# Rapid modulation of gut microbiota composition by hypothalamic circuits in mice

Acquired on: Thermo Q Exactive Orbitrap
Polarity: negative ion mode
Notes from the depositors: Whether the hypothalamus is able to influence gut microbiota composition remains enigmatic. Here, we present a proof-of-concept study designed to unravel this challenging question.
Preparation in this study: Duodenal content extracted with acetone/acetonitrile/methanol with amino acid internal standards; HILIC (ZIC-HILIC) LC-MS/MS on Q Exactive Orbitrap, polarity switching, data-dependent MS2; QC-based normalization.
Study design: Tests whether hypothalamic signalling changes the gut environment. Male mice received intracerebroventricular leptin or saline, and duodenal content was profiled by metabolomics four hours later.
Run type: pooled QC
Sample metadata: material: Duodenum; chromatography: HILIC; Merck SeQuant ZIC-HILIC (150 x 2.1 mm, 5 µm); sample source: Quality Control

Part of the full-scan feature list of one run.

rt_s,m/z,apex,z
1419,94.9726,5.8e4,-
1419,187.8729,5.1e4,-
1419,159.0674,4.0e4,-
1419,221.9032,3.5e4,-
1419,325.2388,3.4e4,-
1422,91.0275,4.7e5,-
1422,90.9802,2.9e5,-
1422,132.0680,5.7e4,-
1422,160.0415,3.7e4,-
1425,188.9340,3.1e4,-
1428,260.9160,7.7e4,-
1428,289.0676,6.2e4,-
1428,328.9039,5.0e4,-
1428,182.9008,3.9e4,-
1428,155.0474,3.5e4,-
1431,90.9811,4.4e5,-
1431,68.9958,3.4e5,-
1431,192.9296,3.3e5,-
1431,226.9096,1.6e5,-
1431,146.9246,1.3e5,-
1431,209.9197,1.3e5,-
1431,265.8771,3.9e4,-
1431,189.8708,3.7e4,-
1431,277.9063,3.5e4,-
1431,196.9222,3.1e4,-
1435,228.9992,1.7e5,-
1435,136.8958,5.3e4,-
1435,172.8311,3.2e4,-
1438,194.9250,1.4e5,-
1438,211.9144,9.3e4,-
1438,228.9049,9.0e4,-
1438,91.9908,7.0e4,-
1438,313.0985,5.6e4,-
1438,332.8952,3.0e4,-
1438,145.8633,2.7e4,-
1441,140.0366,3.8e4,-
1441,129.0330,3.0e4,-
1444,148.9198,4.8e4,-
1448,259.9336,3.4e4,-
1448,169.0628,3.3e4,-
